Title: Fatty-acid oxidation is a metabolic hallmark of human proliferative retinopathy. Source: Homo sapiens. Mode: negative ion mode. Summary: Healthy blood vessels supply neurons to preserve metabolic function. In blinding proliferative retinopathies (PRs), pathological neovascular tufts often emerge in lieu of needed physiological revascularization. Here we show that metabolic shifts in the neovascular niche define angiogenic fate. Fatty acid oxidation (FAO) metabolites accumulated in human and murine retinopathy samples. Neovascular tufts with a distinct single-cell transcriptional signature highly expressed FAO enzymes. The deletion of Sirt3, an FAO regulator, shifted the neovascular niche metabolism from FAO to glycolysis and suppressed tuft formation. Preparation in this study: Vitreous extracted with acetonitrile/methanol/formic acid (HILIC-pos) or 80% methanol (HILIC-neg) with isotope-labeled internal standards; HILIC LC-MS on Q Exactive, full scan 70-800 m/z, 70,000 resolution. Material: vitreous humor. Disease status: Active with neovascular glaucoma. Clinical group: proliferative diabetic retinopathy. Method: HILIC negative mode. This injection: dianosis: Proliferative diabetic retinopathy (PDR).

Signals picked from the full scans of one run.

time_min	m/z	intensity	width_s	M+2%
1.77	238.039	2.2e5	14	-
1.77	83.014	3.7e5	2	-
1.78	179.048	2.3e5	5	-
1.79	87.009	1.2e6	2	-
1.80	153.017	8.1e5	11	-
1.80	125.024	6.4e5	2	-
1.81	83.014	4.2e5	2	-
1.81	144.038	4.7e5	5	-
1.82	245.043	2.0e5	8	-
1.82	181.079	1.6e5	3	-
1.82	212.061	2.9e5	6	-
1.82	99.045	1.9e5	4	-
1.82	264.072	1.8e5	7	-
1.83	125.024	7.4e5	2	-
1.83	179.048	3.6e5	3	-
1.83	183.076	2.7e5	17	-
1.83	84.009	2.1e5	5	-
1.83	101.934	1.4e5	7	-
1.84	212.083	6.4e5	16	-
1.84	132.038	2.3e5	3	-
1.84	212.057	1.7e5	3	-
1.84	243.055	1.4e5	1	-
1.85	125.024	9.5e5	1	-
1.85	369.121	5.5e5	10	-
1.85	181.080	1.5e5	3	-
1.86	100.934	1.1e6	9	-
1.86	114.028	1.1e6	6	-
1.86	141.001	1.7e5	2	-
1.87	107.035	9.7e5	5	-
1.87	199.171	1.2e5	3	-
1.88	125.024	1.1e6	2	-
1.88	164.058	1.8e5	6	-
1.88	110.993	1.5e5	2	-
1.88	277.051	1.3e5	4	-
1.89	114.028	1.3e6	3	-
1.89	255.144	2.0e5	11	-
1.90	511.328	1.3e5	2	-
1.90	101.020	1.3e5	1	-
1.90	125.024	1.4e6	2	-
1.91	103.029	1.7e5	2	-
1.91	113.020	1.7e5	1	-
1.93	156.991	2.2e5	4	-
1.93	136.991	1.4e5	2	-
1.94	125.024	1.6e6	2	-
1.94	155.002	3.3e5	11	-
1.94	223.020	3.2e5	34	-
1.94	215.022	1.3e5	2	-
1.94	179.048	7.2e5	7	-
1.94	101.028	1.6e5	7	-
1.94	473.240	1.2e5	9	-
1.95	83.014	1.2e6	8	-
1.95	119.040	1.7e5	2	-
1.95	107.035	1.6e6	6	-
1.95	121.039	2.9e5	11	-
1.95	113.020	2.3e5	2	-
1.95	119.030	1.8e5	2	-
1.95	161.038	1.5e5	2	-
1.96	102.028	1.1e6	6	-
1.96	201.038	5.7e5	17	-
1.96	419.087	1.3e5	8	-
1.97	179.049	8.5e5	7	-
1.97	179.002	2.7e5	14	-
1.97	145.039	1.9e5	4	-
1.97	280.979	1.7e5	2	-
1.97	242.052	1.3e6	27	-
1.97	153.017	7.8e5	11	-
1.97	99.045	5.4e5	10	-
1.97	112.986	2.3e5	3	-
1.97	463.328	2.2e5	15	-
1.97	101.028	1.9e5	2	-
1.97	311.169	1.3e5	11	-
1.98	299.098	5.1e5	13	-
1.98	381.102	1.7e5	3	-
1.98	212.092	1.5e5	2	-
1.98	243.180	1.3e5	4	-
1.99	102.028	1.2e6	2	-
1.99	179.064	8.9e5	14	-
1.99	163.050	2.9e5	12	-
1.99	443.086	1.7e5	2	-
1.99	563.130	7.3e5	11	-
1.99	264.160	2.6e5	5	-
1.99	161.053	1.7e5	9	-
1.99	355.107	1.4e5	3	-
1.99	113.028	5.7e5	3	-
1.99	132.038	5.4e5	14	-
1.99	385.071	1.9e5	5	-
1.99	141.001	1.5e5	4	-
2.00	402.079	1.2e6	12	-
2.00	115.040	7.5e5	16	-
2.00	435.297	2.6e5	4	-
2.00	221.067	4.5e5	12	-
2.00	321.081	4.0e5	14	-
2.00	212.089	3.2e5	4	-
2.00	298.990	3.1e5	10	-
2.00	72.993	2.3e5	12	-
2.01	181.060	1.5e6	14	-
2.01	360.123	1.2e6	13	-
2.01	97.029	7.3e5	14	-
2.01	87.045	6.5e5	14	-
2.01	105.019	3.5e5	29	-
2.01	86.033	3.1e5	14	-
2.01	99.009	2.9e5	15	-
2.01	479.053	2.7e5	8	-
2.01	133.039	1.3e5	3	-
2.01	145.014	1.4e5	2	-
2.02	75.009	3.6e5	16	-
2.02	115.921	1.4e5	4	-
2.02	225.062	8.5e5	15	-
2.02	83.014	1.4e6	6	-
2.02	73.029	1.1e6	14	-
2.03	403.082	3.6e5	3	-
2.03	341.109	1.6e5	4	-
2.03	242.176	5.7e5	17	-
2.03	221.012	4.4e5	22	-
2.03	81.035	3.3e5	7	-
2.03	369.110	2.6e5	11	-
2.03	403.072	2.5e5	6	-
2.03	305.082	1.9e5	2	-
2.03	117.019	1.8e5	1	-
2.03	323.044	1.5e5	4	-
2.03	99.020	1.3e5	4	-
2.03	133.051	1.2e5	2	-
2.04	564.133	2.2e5	2	-
2.04	101.020	2.0e5	2	-
2.04	79.650	2.7e5	14	-
2.04	100.156	2.6e5	14	-
2.04	103.029	2.2e5	7	-
2.04	327.182	1.4e5	7	-
2.05	269.088	8.8e5	17	-
2.05	171.028	2.5e5	18	-
2.05	325.185	1.5e5	8	-
2.05	104.720	1.3e5	12	-
2.05	368.109	1.0e6	18	-
2.05	261.059	6.6e5	17	-
2.05	265.148	2.6e5	16	-
2.05	517.159	1.5e5	3	-
2.06	385.062	2.5e5	5	-
2.06	153.188	2.0e5	13	-
2.06	84.009	1.9e5	13	-
2.06	547.168	1.6e5	5	-
2.06	293.176	3.1e5	6	-
2.06	203.002	1.3e5	4	-
2.06	142.020	6.4e5	50	-
2.06	275.054	5.3e5	20	-
2.06	89.027	4.6e5	3	-
2.06	241.082	1.8e5	6	-
2.07	100.934	9.8e5	11	-
2.07	103.004	2.1e5	6	-
2.07	228.160	2.0e5	3	-
2.07	143.030	1.5e5	2	-
2.07	99.749	1.4e5	12	-
2.07	211.082	1.3e5	3	-
2.08	217.038	2.0e5	17	-
2.08	218.033	5.2e5	20	-
2.08	194.082	3.3e5	13	-
2.08	277.051	1.9e5	5	-
2.08	161.038	1.9e5	3	-
2.08	156.991	1.6e5	6	-
2.08	302.073	1.3e5	1	-
2.09	157.037	1.6e5	3	-
2.09	211.109	1.4e5	6	-
2.09	94.981	1.1e6	14	-
2.09	113.028	4.5e5	5	-
2.09	182.064	1.4e5	8	-
2.10	179.049	5.6e5	4	-
2.10	309.171	2.5e5	8	-
2.11	100.934	9.4e5	4	-
2.11	212.086	6.1e5	17	-
2.11	89.027	3.2e5	6	-
2.12	264.073	1.6e5	3	-
2.12	113.029	1.4e5	3	-
2.13	94.981	1.2e6	2	-
2.13	243.049	1.7e5	7	-
2.13	151.040	1.3e5	2	-
2.15	102.028	3.7e5	2	-
2.15	212.061	2.4e5	6	-
2.16	85.030	1.6e6	1	-
2.16	212.058	1.3e5	1	-
2.17	153.031	1.1e6	10	-
2.17	155.002	4.3e5	8	-
2.17	125.024	4.3e5	2	-
2.17	158.912	4.0e5	53	-
2.17	238.039	1.5e5	7	-
2.17	212.065	6.8e5	39	-
2.17	175.035	1.3e5	3	-
2.18	155.947	1.3e5	2	-
2.19	245.066	1.6e5	7	-
2.19	123.012	7.6e5	2	-
2.19	227.202	1.3e5	16	-
2.19	212.059	1.3e5	2	-
2.20	90.986	7.7e5	1	-
2.21	71.014	1.4e6	2	-
2.21	76.970	1.3e6	2	-
2.21	137.036	2.0e5	18	-
2.21	175.035	1.8e5	4	-
2.22	90.986	8.4e5	2	-
2.23	100.934	7.5e5	3	-
2.23	212.092	1.6e5	14	-
2.24	128.072	4.4e5	4	-
2.25	123.012	8.9e5	5	-
2.25	130.087	5.7e5	2	-
2.26	76.970	1.5e6	1	-
2.26	141.001	1.3e5	8	-
2.26	90.986	8.9e5	29	-
2.26	109.996	2.9e5	22	-
2.26	175.036	2.1e5	3	-
2.26	95.980	2.0e5	6	-
2.26	260.956	1.4e5	12	-
2.26	302.073	1.2e5	10	-
2.27	212.061	2.6e5	7	-
2.27	312.987	1.5e5	11	-
2.27	241.093	1.9e5	10	-
2.27	175.050	1.8e5	8	-
2.27	299.063	4.5e5	36	-
2.27	246.995	2.0e5	16	-
2.27	330.998	1.9e5	13	-
2.27	181.010	1.5e5	8	-
2.28	168.963	1.3e6	7	-
2.28	201.989	2.2e5	17	-
2.28	365.110	1.5e5	14	-
2.28	212.058	1.2e5	2	-
2.28	128.072	6.3e5	3	-
2.28	233.924	1.8e5	13	-
2.29	267.036	5.0e5	36	-
2.29	155.947	3.8e5	31	-
2.29	234.921	1.2e5	11	-
2.29	100.934	6.9e5	2	-
2.29	254.961	2.8e5	13	-
2.29	287.044	1.5e5	14	-
2.30	176.984	3.8e5	14	-
2.30	199.171	1.5e5	10	-
2.30	292.891	1.3e5	12	-
2.30	383.120	1.3e5	10	-
2.30	345.014	1.7e5	13	-
2.30	175.037	2.0e5	3	-
2.30	146.966	1.8e5	9	-
2.30	143.021	1.6e5	4	-
2.30	163.061	1.3e5	2	-
2.31	128.072	6.9e5	2	-
2.31	142.020	6.7e5	21	-
2.31	351.094	2.4e5	15	-
2.31	105.989	1.6e5	19	-
2.31	255.017	1.2e5	6	-
2.32	77.970	1.3e5	11	-
2.32	310.902	1.2e5	3	-
2.32	187.973	9.9e5	35	-
2.32	119.017	8.0e5	16	-
2.32	188.970	6.8e5	35	-
2.33	113.024	8.8e5	7	-
2.33	257.046	2.3e5	16	-
2.34	100.934	7.4e5	8	-
2.34	202.986	1.5e5	15	-
2.34	182.979	1.4e5	10	-
2.34	131.091	9.8e5	2	-
2.34	246.940	5.8e5	16	-
2.34	212.061	2.5e5	2	-
2.34	169.963	1.7e5	13	-
2.34	110.993	1.6e5	22	-
2.34	88.040	6.5e5	2	-
2.34	127.001	4.0e5	8	-
2.34	158.119	2.8e5	7	-
2.35	123.012	8.6e5	5	-
2.35	286.105	1.4e5	14	-
2.36	129.019	2.1e5	7	-
2.37	88.040	1.1e6	2	-
2.37	208.935	1.8e5	14	-
2.37	254.020	1.3e5	8	-
2.37	155.002	5.8e5	12	-
2.38	286.046	1.6e5	16	-
2.39	144.103	2.5e5	7	-
2.39	130.082	4.0e5	3	-
2.40	76.970	1.4e6	3	-
2.40	101.024	5.5e5	14	-
2.40	179.048	1.7e5	2	-
2.41	121.030	1.4e5	10	-
2.41	85.029	1.4e5	1	-
2.42	130.082	6.6e5	3	-
2.42	175.035	2.5e5	17	-
2.42	111.761	1.3e5	5	-
2.43	123.012	7.9e5	22	-
2.43	76.970	1.4e6	2	-
2.43	130.080	2.2e5	3	-
2.44	261.059	3.1e5	12	-
2.44	77.970	1.2e5	2	-
2.44	355.107	1.2e5	3	-
2.44	130.083	8.3e5	3	-
2.44	326.146	3.1e5	6	-
2.44	179.048	2.6e5	4	-
2.44	358.154	1.4e5	2	-
2.45	132.996	1.5e5	2	-
2.45	130.098	1.5e5	2	-
2.45	131.084	4.7e5	4	-
2.45	132.094	2.6e5	7	-
2.45	305.053	1.5e5	1	-
2.46	184.095	3.3e5	11	-
2.46	294.094	1.6e5	8	-
2.47	170.080	1.8e5	6	-
2.47	175.037	1.7e5	2	-
2.47	201.038	1.5e5	6	-
2.48	356.175	1.6e6	10	-
2.48	283.164	6.7e5	5	-
2.48	318.068	5.4e5	9	-
2.48	226.075	3.2e5	7	-
2.48	179.048	2.5e5	3	-
2.48	286.105	1.3e5	3	-
2.48	304.053	1.0e6	11	-
2.48	283.139	5.8e5	9	-
2.48	216.036	2.4e5	10	-
2.48	370.191	1.7e5	5	-
2.48	85.029	1.6e5	1	-
2.48	202.054	1.3e5	1	-
2.48	332.084	1.2e5	1	-
2.48	161.046	1.4e6	13	-
2.48	100.934	6.6e5	6	-
2.48	156.103	2.8e5	3	-
2.48	125.024	1.6e5	11	-
2.49	221.012	8.0e5	12	-
2.49	87.861	3.2e5	7	-
2.49	198.075	1.7e5	2	-
2.49	117.019	1.5e5	4	-
2.49	179.064	2.8e5	7	-
2.49	141.001	1.2e5	10	-
2.50	359.120	3.4e5	9	-
2.50	286.050	1.3e5	2	-
2.50	96.977	1.4e5	3	-
2.51	225.062	3.9e5	11	-
2.52	175.051	2.3e5	10	-
2.52	240.081	1.2e6	10	-
2.52	75.009	1.3e5	5	-
2.53	234.047	1.5e5	6	-
2.53	113.802	1.4e5	5	-
2.53	283.114	1.5e6	7	-
2.53	212.085	5.3e5	7	-
2.53	310.126	3.9e5	7	-
2.53	112.052	2.4e5	10	-
2.53	414.254	1.2e5	2	-
2.54	177.040	1.2e6	23	-
2.54	181.060	4.1e5	12	-
2.54	199.171	1.4e5	3	-
2.54	436.166	1.3e5	2	-
2.54	327.182	1.3e5	3	-
2.54	405.494	1.3e5	6	-
2.54	212.067	1.3e6	11	-
2.54	239.023	4.0e5	13	-
2.54	175.051	2.4e5	3	-
2.54	313.042	1.3e5	3	-
2.54	281.249	1.2e5	3	-
2.55	89.044	2.8e5	9	-
2.55	95.980	1.9e5	25	-
2.55	163.113	1.4e5	10	-
2.55	215.039	1.7e5	7	-
2.55	514.303	1.6e5	11	-
2.56	76.970	1.6e6	3	-
2.56	284.117	1.3e5	8	-
2.57	212.067	1.1e6	1	-
2.57	130.083	3.5e5	2	-
2.57	175.050	2.3e5	6	-
2.57	152.044	4.5e5	11	-
2.57	188.021	1.2e5	4	-
2.58	537.343	1.2e5	3	-
2.58	212.085	3.9e5	3	-
2.58	175.035	2.5e5	4	-
2.58	182.979	1.2e5	5	-
2.59	76.970	1.5e6	3	-
2.59	188.978	1.6e5	12	-
2.60	131.091	1.3e6	2	-
2.60	212.066	8.8e5	1	-
2.60	201.026	2.5e5	26	-
2.60	284.268	1.2e5	5	-
2.60	286.046	1.5e5	13	-
2.61	232.925	1.1e6	32	-
2.61	155.002	6.8e5	16	-
2.61	253.021	1.3e6	35	-
2.61	127.001	3.8e5	6	-
2.61	175.036	2.2e5	4	-
2.61	234.921	1.3e5	6	-
2.61	254.020	1.3e5	7	-
2.62	174.955	1.1e6	30	-
2.62	196.994	4.0e5	17	-
2.62	330.998	2.1e5	7	-
2.62	156.944	2.6e5	13	-
2.62	174.962	2.2e5	11	-
2.62	246.995	1.9e5	16	-
2.62	211.010	1.8e5	9	-
2.62	208.935	1.9e5	10	-
2.62	136.991	1.4e5	7	-
2.63	117.075	1.3e6	2	-
2.63	175.051	2.4e5	6	-
2.63	175.036	2.2e5	3	-
2.63	292.946	1.7e5	6	-
2.63	121.030	1.3e5	9	-
2.64	173.958	1.5e6	33	-
2.64	232.979	4.5e5	31	-
2.64	233.924	2.3e5	10	-
2.64	254.961	2.1e5	10	-
2.64	220.119	2.0e5	8	-
2.64	157.033	1.9e5	21	-
2.64	397.227	1.5e5	4	-
2.64	255.017	1.5e5	4	-
2.64	292.891	1.4e5	7	-
